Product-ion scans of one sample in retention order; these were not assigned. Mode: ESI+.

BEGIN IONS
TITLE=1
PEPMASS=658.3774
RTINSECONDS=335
120.080 9
169.133 15
183.150 13
195.111 10
197.126 9
211.145 17
217.133 26
229.156 13
245.114 100
246.116 11
296.199 12
342.180 22
358.215 9
427.268 12
455.263 23
583.324 33
584.329 16
638.353 12
END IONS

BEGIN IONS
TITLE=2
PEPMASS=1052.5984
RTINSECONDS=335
200.140 8
228.133 5
245.114 100
246.117 10
342.180 7
355.163 6
373.173 7
455.265 7
583.324 28
584.331 9
638.350 5
827.434 45
828.438 20
865.480 6
941.016 16
941.519 14
942.017 7
1032.614 6
END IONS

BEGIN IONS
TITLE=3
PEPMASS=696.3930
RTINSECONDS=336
120.079 9
155.118 7
195.112 8
200.139 50
217.133 11
228.134 11
245.113 100
246.117 13
308.197 8
342.182 18
427.270 8
455.265 18
472.291 9
537.302 7
583.323 36
584.326 11
620.340 8
638.349 17
END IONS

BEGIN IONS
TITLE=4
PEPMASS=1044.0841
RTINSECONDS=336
245.113 100
246.116 11
342.180 7
355.161 5
356.149 4
373.172 6
455.264 8
472.291 5
583.323 31
584.325 12
638.350 6
827.428 41
828.430 18
829.431 4
865.477 5
926.496 4
1032.609 7
1033.613 5
END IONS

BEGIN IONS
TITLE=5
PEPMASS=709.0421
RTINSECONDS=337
86.094 9
126.053 8
141.102 7
155.118 18
183.110 9
183.146 16
195.111 8
197.127 7
200.139 100
201.144 8
211.143 19
228.134 14
245.114 24
633.002 48
633.335 45
633.671 19
634.004 14
638.351 11
END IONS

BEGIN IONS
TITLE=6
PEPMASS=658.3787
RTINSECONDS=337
120.079 13
183.146 15
195.113 13
209.092 9
211.142 16
217.132 16
245.113 100
246.117 11
308.197 11
342.181 19
427.270 11
455.261 17
456.264 9
472.293 10
537.299 9
583.320 31
584.317 12
620.339 8
END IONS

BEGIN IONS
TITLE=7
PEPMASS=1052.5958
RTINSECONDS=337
200.140 7
228.131 5
245.113 100
246.116 12
308.196 6
342.180 8
373.169 6
455.264 6
583.324 25
584.327 11
638.349 5
827.430 40
828.432 21
829.436 6
865.476 6
941.015 17
941.512 13
942.016 7
END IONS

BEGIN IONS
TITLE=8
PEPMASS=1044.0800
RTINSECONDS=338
245.112 100
246.116 11
342.180 8
355.161 5
356.146 4
373.171 6
455.263 9
472.292 5
555.328 4
583.323 29
584.325 10
638.348 5
827.429 37
828.431 17
829.430 5
865.474 5
1032.608 7
1033.613 4
END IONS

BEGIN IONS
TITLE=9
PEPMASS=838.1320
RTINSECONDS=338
197.128 7
226.116 8
245.112 100
246.116 12
340.159 14
342.180 12
453.243 14
455.262 12
472.290 8
583.320 33
584.323 13
638.348 10
653.357 16
654.363 7
821.413 17
822.420 8
827.426 14
828.426 7
END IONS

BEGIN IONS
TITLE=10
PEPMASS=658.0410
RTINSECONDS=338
120.079 13
169.133 10
183.148 15
188.070 18
195.110 13
197.125 10
211.143 12
217.133 21
229.155 9
245.112 100
342.180 27
427.268 13
455.263 25
456.262 9
472.287 11
583.319 40
584.326 12
638.356 14
END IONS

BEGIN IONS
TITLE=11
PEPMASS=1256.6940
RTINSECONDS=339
245.112 89
246.115 11
355.161 10
373.173 12
453.240 12
455.266 14
583.268 8
583.323 58
584.325 19
635.349 12
636.349 11
653.367 45
654.369 16
827.431 100
828.434 44
829.438 14
926.496 11
1032.608 15
END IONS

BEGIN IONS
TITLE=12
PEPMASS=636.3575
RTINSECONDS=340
120.076 45
127.082 23
155.082 26
183.149 39
199.106 59
211.147 38
217.133 33
219.146 62
226.123 28
227.103 100
229.118 25
229.154 29
230.116 26
245.126 42
247.146 43
342.179 36
344.183 80
583.321 29
END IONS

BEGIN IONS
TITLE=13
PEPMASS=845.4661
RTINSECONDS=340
226.118 13
245.113 100
246.115 10
296.197 7
340.162 19
342.179 9
453.244 17
455.265 10
472.292 8
583.324 27
584.327 7
635.359 7
636.342 8
638.349 12
653.361 18
827.423 13
828.432 6
843.398 84
END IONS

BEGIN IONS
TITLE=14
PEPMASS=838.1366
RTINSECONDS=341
197.127 8
226.118 11
245.113 100
246.117 12
296.197 7
340.161 14
342.181 13
453.246 14
455.263 14
472.292 7
583.324 33
584.326 14
635.353 6
638.351 7
653.361 17
821.419 15
822.428 6
827.428 14
END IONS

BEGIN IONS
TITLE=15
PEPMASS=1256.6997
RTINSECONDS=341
245.114 78
246.114 12
340.160 8
355.163 9
373.171 12
453.250 10
455.265 11
583.325 53
584.326 19
635.346 10
636.337 9
653.362 44
654.362 17
827.430 100
828.430 45
829.430 12
926.501 12
1032.609 10
END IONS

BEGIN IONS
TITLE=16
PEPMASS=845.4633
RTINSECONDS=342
197.130 8
226.117 11
229.155 15
245.113 100
246.117 11
340.161 16
342.183 15
355.164 8
453.240 11
455.268 14
583.324 31
584.320 10
635.355 10
638.346 8
653.366 17
827.428 17
828.443 7
843.403 89
END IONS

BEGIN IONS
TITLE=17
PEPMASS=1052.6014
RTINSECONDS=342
228.136 5
245.113 100
246.115 9
308.197 8
344.179 6
355.166 6
373.169 6
455.270 6
583.326 31
584.325 10
638.353 5
827.433 37
828.434 18
865.483 7
941.012 11
941.508 18
942.022 8
1032.606 9
END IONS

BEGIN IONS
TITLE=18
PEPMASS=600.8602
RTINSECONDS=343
110.069 20
120.078 7
127.087 19
136.077 7
155.079 36
183.150 16
211.146 11
223.156 9
229.154 100
230.156 18
251.154 14
279.141 11
302.146 7
337.222 6
348.202 22
374.213 9
392.225 11
461.286 10
END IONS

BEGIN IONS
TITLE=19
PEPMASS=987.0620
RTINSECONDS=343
209.091 6
230.113 5
245.113 100
246.119 8
342.183 11
344.188 6
355.160 7
360.192 5
373.174 5
455.267 11
472.282 5
583.326 34
584.331 9
638.350 6
827.436 23
828.430 13
984.490 11
985.484 8
END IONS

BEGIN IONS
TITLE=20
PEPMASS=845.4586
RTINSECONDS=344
227.100 9
229.155 17
230.112 8
244.128 10
245.114 75
246.119 9
340.168 9
344.183 11
453.247 8
455.266 10
537.310 9
583.326 24
638.345 13
653.362 19
749.424 10
749.927 8
827.428 9
843.404 100
END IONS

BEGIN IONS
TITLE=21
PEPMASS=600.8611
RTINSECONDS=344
110.069 18
136.072 10
155.082 33
181.070 8
183.147 13
186.121 12
217.133 11
229.155 100
230.155 13
251.147 13
252.128 8
274.154 10
279.141 17
284.130 10
348.203 14
383.229 8
399.202 14
461.281 16
END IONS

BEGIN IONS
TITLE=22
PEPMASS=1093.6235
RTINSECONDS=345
199.106 5
227.101 24
229.117 7
342.180 5
344.180 100
345.184 20
454.226 5
455.261 7
472.240 7
583.324 23
584.326 7
638.353 6
865.477 7
926.494 45
927.497 24
928.494 10
1032.603 8
1033.603 5
END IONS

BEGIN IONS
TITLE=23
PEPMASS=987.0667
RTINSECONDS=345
229.152 5
244.129 6
245.112 100
246.120 8
342.181 14
344.181 9
355.166 7
373.172 5
455.264 9
472.288 5
583.324 33
584.333 12
638.347 5
751.434 5
827.429 26
828.434 13
984.475 12
985.480 9
END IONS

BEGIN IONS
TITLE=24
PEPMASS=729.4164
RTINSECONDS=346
183.112 17
199.107 33
200.139 90
227.102 48
228.134 28
229.118 19
245.127 23
342.181 27
344.181 100
345.183 16
427.269 15
455.265 37
472.288 15
537.303 13
583.323 76
584.324 25
620.338 13
638.349 29
END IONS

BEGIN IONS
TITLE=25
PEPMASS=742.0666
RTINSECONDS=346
86.093 8
141.098 8
155.116 18
183.110 15
183.146 20
200.139 100
201.139 7
211.145 11
227.101 8
228.134 19
229.152 10
344.180 19
583.323 7
638.348 8
666.017 31
666.354 47
666.687 34
667.033 11
END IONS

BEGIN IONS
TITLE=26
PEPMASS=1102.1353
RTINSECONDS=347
199.107 5
200.138 6
227.102 17
344.182 100
345.186 17
455.266 6
472.239 8
583.323 21
584.327 7
638.351 7
865.477 7
926.496 45
927.497 24
928.502 7
990.544 15
991.047 15
991.545 8
1032.606 6
END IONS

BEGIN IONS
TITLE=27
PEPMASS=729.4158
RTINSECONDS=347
155.117 15
183.112 15
199.107 35
200.138 94
227.102 52
228.133 27
229.118 23
245.126 19
308.198 15
342.181 32
344.181 100
345.184 20
427.271 16
455.265 30
472.292 18
583.323 74
584.327 26
638.350 28
END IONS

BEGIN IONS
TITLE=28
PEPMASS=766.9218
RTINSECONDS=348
169.132 38
199.106 15
227.102 37
292.129 13
310.139 33
342.180 23
344.181 83
381.213 49
409.207 100
410.210 20
455.265 22
472.292 13
480.280 20
508.275 81
509.279 22
583.322 71
584.324 25
607.344 20
END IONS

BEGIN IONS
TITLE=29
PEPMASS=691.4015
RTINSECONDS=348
120.081 20
183.148 38
195.112 28
197.131 20
199.106 46
211.144 37
217.133 26
227.103 53
229.117 28
245.126 37
342.181 43
344.180 71
427.270 24
455.270 55
472.290 23
583.325 100
584.318 29
638.352 34
END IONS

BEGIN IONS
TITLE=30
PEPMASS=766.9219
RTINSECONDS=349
169.133 49
199.109 21
227.102 43
229.116 16
292.129 17
310.140 36
342.182 28
344.182 88
381.212 55
409.207 100
410.214 27
455.265 28
480.280 25
508.275 84
509.280 21
583.323 79
584.327 29
607.347 18
END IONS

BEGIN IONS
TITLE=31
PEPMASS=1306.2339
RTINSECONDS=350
227.104 16
340.162 7
344.182 100
345.185 15
453.246 12
454.232 8
455.262 10
472.240 14
583.324 35
584.327 11
635.352 12
653.362 44
654.363 17
926.498 92
927.500 51
928.503 15
1025.568 11
1032.616 11
END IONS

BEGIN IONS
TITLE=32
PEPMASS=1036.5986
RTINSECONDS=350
199.106 8
227.102 21
229.119 6
247.129 7
326.173 4
342.185 6
344.182 100
345.187 17
454.230 5
455.265 8
472.241 7
583.322 22
584.325 9
638.351 4
751.437 6
926.497 27
927.497 17
928.501 5
END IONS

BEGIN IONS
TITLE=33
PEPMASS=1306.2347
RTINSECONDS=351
227.103 18
344.184 100
345.187 21
453.247 10
454.238 9
455.268 9
472.241 16
583.326 37
584.330 15
635.355 9
638.357 8
653.365 41
654.366 16
926.503 90
927.502 48
928.510 20
1025.570 12
1032.616 12
END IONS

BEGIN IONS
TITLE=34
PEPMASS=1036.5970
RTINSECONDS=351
199.109 6
227.101 21
229.116 7
229.156 4
247.129 5
342.185 7
344.182 100
345.184 18
454.230 6
455.264 7
472.240 7
583.326 22
584.325 8
638.352 4
751.432 7
926.503 25
927.496 14
928.503 4
END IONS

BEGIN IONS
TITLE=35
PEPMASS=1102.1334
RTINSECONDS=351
199.106 6
227.103 20
229.117 7
245.114 8
308.201 6
344.181 100
345.186 13
454.230 7
472.242 8
583.326 24
584.329 11
926.496 36
927.503 16
990.547 9
991.041 10
991.553 6
1032.606 7
1083.544 7
END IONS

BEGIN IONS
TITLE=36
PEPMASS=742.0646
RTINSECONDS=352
169.133 25
183.148 31
199.110 44
200.139 84
201.121 30
211.143 27
227.104 33
229.155 38
244.129 23
245.128 32
344.183 34
455.272 24
583.323 51
638.341 43
660.679 21
666.019 79
666.359 100
666.692 31
END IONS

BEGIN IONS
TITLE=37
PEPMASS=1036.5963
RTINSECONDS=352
199.106 8
227.102 22
229.117 8
245.117 5
247.129 5
342.182 6
344.182 100
345.184 16
346.190 4
454.228 7
455.264 8
472.240 9
472.289 5
583.324 33
584.328 9
751.435 7
926.496 27
927.499 15
END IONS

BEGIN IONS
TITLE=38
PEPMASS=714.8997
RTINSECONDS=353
120.079 15
136.076 18
155.079 18
183.148 21
211.148 20
227.106 23
229.156 100
230.157 14
244.132 12
245.116 24
286.178 16
298.174 12
326.207 20
342.191 16
345.182 17
383.230 16
441.255 20
583.335 15
END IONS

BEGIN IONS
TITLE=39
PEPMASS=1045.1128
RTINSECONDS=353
199.107 10
227.104 30
229.155 22
230.113 9
245.112 17
247.124 8
326.169 7
344.182 100
345.185 15
454.225 8
455.266 9
472.244 7
472.297 8
583.320 35
584.324 12
638.347 8
926.503 35
927.500 11
END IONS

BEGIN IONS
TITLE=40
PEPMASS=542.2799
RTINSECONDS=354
116.068 38
136.073 67
155.081 48
183.148 100
187.106 35
213.086 90
217.132 58
229.157 45
233.132 41
245.129 42
252.132 31
261.126 22
284.160 48
312.157 54
337.224 59
365.218 32
447.224 31
475.218 44
END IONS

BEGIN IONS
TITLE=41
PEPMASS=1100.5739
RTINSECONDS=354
227.102 4
245.114 7
337.224 8
344.180 21
365.217 14
475.214 4
577.297 4
583.326 6
594.328 4
609.339 8
719.334 8
772.400 4
839.430 7
926.496 7
1055.557 5
1083.553 100
1084.555 55
1085.559 20
END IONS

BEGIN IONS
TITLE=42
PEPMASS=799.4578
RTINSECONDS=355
183.148 20
211.142 15
217.139 13
227.111 13
229.153 51
245.108 18
263.140 48
264.147 12
310.211 20
344.184 33
360.192 100
361.193 26
409.245 15
455.269 16
537.299 12
583.324 23
584.332 13
638.349 23
END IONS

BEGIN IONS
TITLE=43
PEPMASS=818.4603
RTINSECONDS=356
183.147 18
199.110 25
211.144 25
227.102 58
229.118 22
229.153 20
245.116 16
302.145 11
310.212 18
342.182 13
344.181 100
345.186 19
427.277 11
455.262 16
583.324 32
682.433 11
710.418 23
711.421 11
END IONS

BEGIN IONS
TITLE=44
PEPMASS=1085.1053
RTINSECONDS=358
227.103 24
245.123 13
337.225 18
344.181 71
345.185 13
365.218 24
577.299 13
583.321 29
584.330 16
609.339 15
638.350 15
839.430 11
848.452 10
926.496 35
927.501 22
1032.610 18
1033.600 11
1083.548 100
END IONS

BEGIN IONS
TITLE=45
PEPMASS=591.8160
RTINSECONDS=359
86.095 12
217.134 17
229.141 18
244.130 11
245.114 100
246.114 31
247.121 14
310.193 10
328.203 12
342.179 42
343.202 12
356.201 18
358.212 15
405.736 10
427.279 10
455.265 20
583.331 24
584.316 14
END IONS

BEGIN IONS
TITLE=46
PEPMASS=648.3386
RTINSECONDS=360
183.147 50
187.107 26
211.142 42
225.095 25
227.101 55
229.154 100
230.159 49
244.128 23
251.144 29
261.160 32
273.132 45
297.136 40
326.210 26
348.182 41
501.274 35
505.245 58
551.263 68
552.256 52
END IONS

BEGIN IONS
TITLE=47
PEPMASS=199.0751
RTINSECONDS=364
86.013 2
89.035 3
114.050 4
114.876 3
115.052 100
116.055 13
131.968 2
142.042 3
143.048 78
144.050 8
152.056 2
171.043 77
171.089 2
172.048 21
173.050 2
181.065 7
182.057 3
183.086 2
END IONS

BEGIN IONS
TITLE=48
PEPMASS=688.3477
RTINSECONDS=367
116.069 9
183.149 72
184.152 5
199.075 9
211.144 43
212.146 6
229.154 8
250.060 13
268.071 22
279.086 4
326.206 20
327.211 4
335.150 100
336.152 23
363.144 62
364.148 10
460.197 13
461.200 4
END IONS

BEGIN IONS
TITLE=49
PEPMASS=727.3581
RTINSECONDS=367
116.070 8
183.148 42
184.156 5
211.143 55
212.146 6
229.160 6
266.129 8
312.134 24
326.207 18
327.216 7
374.161 100
375.163 28
376.171 6
402.154 59
403.160 16
437.193 38
438.197 14
499.207 6
END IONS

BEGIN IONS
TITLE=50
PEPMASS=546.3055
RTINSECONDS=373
83.045 4
86.092 10
98.969 3
103.053 4
107.084 9
119.084 100
120.090 5
129.054 8
130.090 3
132.100 23
133.101 5
135.080 48
136.083 8
147.066 4
281.143 4
285.247 4
415.210 4
437.194 6
END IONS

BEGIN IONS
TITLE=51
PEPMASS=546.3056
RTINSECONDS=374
107.077 17
113.056 12
116.072 14
119.083 100
120.088 25
129.053 41
132.102 22
134.079 13
135.079 84
136.083 25
193.013 12
199.069 14
279.099 13
305.134 31
415.210 17
503.332 15
543.367 12
544.308 12
END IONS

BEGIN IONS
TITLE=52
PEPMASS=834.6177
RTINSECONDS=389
89.059 12
131.064 10
133.083 100
177.111 55
221.143 16
222.082 7
265.170 19
266.202 6
282.052 7
355.040 6
355.070 19
357.063 7
359.039 7
441.273 9
635.399 39
636.395 16
637.399 8
834.607 31
END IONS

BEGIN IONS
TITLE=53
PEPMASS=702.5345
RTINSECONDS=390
133.084 24
177.111 17
223.066 69
267.004 15
281.054 23
285.016 24
297.084 19
299.068 36
300.064 15
341.024 29
355.073 100
356.076 39
357.071 15
359.033 25
360.032 22
371.109 31
429.095 26
503.313 17
END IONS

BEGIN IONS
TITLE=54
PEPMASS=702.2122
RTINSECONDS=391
223.063 40
225.041 17
266.996 10
281.050 21
285.009 21
297.080 8
299.061 34
300.059 10
341.016 26
355.068 100
356.070 29
357.067 17
359.027 28
360.025 8
371.101 18
372.106 7
429.088 21
430.087 7
END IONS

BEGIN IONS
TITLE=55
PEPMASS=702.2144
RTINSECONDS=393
223.064 38
224.064 10
225.041 18
267.002 12
281.052 25
285.009 22
297.083 9
299.062 35
341.019 21
355.071 100
356.071 30
357.068 19
359.029 27
360.031 10
371.102 23
372.105 10
429.090 21
430.093 9
END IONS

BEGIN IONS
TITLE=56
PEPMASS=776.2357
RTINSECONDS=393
149.044 7
223.063 32
225.044 12
266.997 12
281.049 17
285.007 16
297.081 8
299.060 35
341.017 13
355.069 100
356.069 28
357.071 14
359.028 19
360.022 8
371.103 24
372.102 10
373.079 9
429.089 19
END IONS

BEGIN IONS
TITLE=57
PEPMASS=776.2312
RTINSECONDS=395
223.064 37
224.063 9
225.046 11
266.997 19
281.052 26
285.008 13
297.082 9
299.062 40
300.064 10
341.021 22
355.069 100
356.069 33
357.067 17
359.027 27
371.101 41
372.101 11
415.037 11
429.089 18
END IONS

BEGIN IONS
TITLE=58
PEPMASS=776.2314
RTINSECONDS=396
149.044 10
167.057 9
223.063 29
224.063 9
225.042 10
281.050 15
285.007 15
299.061 31
341.016 15
355.071 100
356.071 20
357.067 14
359.025 22
360.027 9
371.100 25
372.099 9
429.085 21
445.124 10
END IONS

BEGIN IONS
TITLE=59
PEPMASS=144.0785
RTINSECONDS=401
89.036 7
106.062 7
113.025 10
115.037 6
116.058 16
117.057 15
129.051 9
130.060 8
144.079 100
END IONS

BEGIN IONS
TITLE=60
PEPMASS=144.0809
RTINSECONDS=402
50.910 5
91.053 12
115.052 15
117.058 15
127.051 8
128.046 11
129.044 5
129.065 5
130.067 5
144.079 100
END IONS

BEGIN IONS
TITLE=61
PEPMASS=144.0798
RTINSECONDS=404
91.053 16
92.049 4
101.040 5
115.053 11
117.056 5
117.070 5
118.065 6
127.049 5
129.044 10
130.063 19
131.962 5
142.062 6
144.078 100
END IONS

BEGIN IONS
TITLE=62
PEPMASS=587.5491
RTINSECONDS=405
227.122 4
255.012 4
282.287 6
286.174 5
425.317 5
471.295 4
519.279 11
558.007 4
587.553 100
END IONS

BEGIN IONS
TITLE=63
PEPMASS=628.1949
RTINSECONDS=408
207.032 8
223.063 39
224.065 11
225.043 17
266.999 17
281.050 20
285.008 24
286.011 6
299.062 29
300.063 9
341.013 12
355.070 100
356.070 28
357.069 16
359.029 18
371.102 15
373.088 6
429.083 8
END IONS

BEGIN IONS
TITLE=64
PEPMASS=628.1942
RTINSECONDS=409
149.042 8
167.055 9
207.031 12
223.063 52
224.065 10
225.041 32
267.000 24
281.049 21
285.009 39
299.062 41
300.061 10
341.018 17
355.071 100
356.071 35
357.068 20
359.028 19
371.104 17
429.091 10
END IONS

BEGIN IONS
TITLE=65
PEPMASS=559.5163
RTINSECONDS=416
162.050 5
184.888 6
216.923 5
217.118 4
218.914 5
229.160 4
242.897 4
248.974 4
300.152 4
314.772 4
326.172 4
328.135 7
424.338 4
557.499 6
559.522 100
END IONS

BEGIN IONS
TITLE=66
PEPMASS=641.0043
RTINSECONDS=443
84.082 71
112.050 49
237.129 33
262.880 35
265.158 41
344.877 33
355.916 33
360.321 40
398.117 47
425.149 33
441.749 34
450.786 46
494.223 37
499.829 36
518.002 49
520.284 44
602.019 100
603.026 45
END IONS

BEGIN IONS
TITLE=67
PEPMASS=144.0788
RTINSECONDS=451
83.942 7
84.959 6
91.056 6
103.055 6
115.051 18
117.071 5
131.070 5
144.078 100
END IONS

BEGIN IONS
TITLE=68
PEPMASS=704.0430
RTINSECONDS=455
228.055 4
391.090 4
434.703 4
444.293 4
449.199 4
455.498 4
486.244 4
491.017 5
491.232 4
492.268 6
522.562 4
552.663 5
570.659 4
602.030 5
622.021 6
634.007 4
644.010 100
645.019 17
END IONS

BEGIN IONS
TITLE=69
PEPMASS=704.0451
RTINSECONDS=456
214.915 5
265.964 6
285.072 6
308.960 5
332.976 5
346.024 6
356.006 5
375.114 5
501.130 5
517.995 6
521.913 7
535.016 5
561.381 6
602.047 11
622.039 5
644.013 100
645.007 21
646.028 6
END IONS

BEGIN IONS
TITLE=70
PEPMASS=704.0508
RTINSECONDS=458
80.943 5
141.112 5
169.110 5
270.929 6
285.226 5
371.866 5
416.800 5
441.032 6
460.975 6
477.980 5
526.433 5
541.872 6
602.031 9
618.980 5
622.034 5
644.013 100
645.006 13
END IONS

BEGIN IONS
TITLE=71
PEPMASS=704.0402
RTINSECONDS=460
86.095 7
322.997 6
354.149 5
374.020 5
448.030 5
458.701 5
501.880 7
526.801 5
602.021 5
622.036 6
644.011 100
645.016 16
685.985 7
END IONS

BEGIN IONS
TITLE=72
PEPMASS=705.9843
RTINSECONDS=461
102.054 6
203.119 5
300.362 6
300.859 5
319.985 5
386.998 5
437.112 5
458.800 5
602.018 16
622.035 6
643.031 6
644.010 100
645.019 13
645.795 6
687.000 5
705.977 16
END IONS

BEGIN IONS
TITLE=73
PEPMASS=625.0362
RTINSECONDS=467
393.970 3
413.973 2
455.989 3
475.993 3
477.990 5
540.006 14
541.011 3
558.017 4
622.029 100
623.033 30
END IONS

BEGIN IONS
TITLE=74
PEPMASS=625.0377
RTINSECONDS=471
393.972 3
455.987 3
475.994 3
477.988 4
540.006 13
541.008 3
558.017 3
622.030 100
623.033 27
END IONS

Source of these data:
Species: Staphylococcus aureus
Mass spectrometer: impact
Medium: CA-MHB
Method: positive polarity, MS2
Strain: D592
Time: 3.75 h
Data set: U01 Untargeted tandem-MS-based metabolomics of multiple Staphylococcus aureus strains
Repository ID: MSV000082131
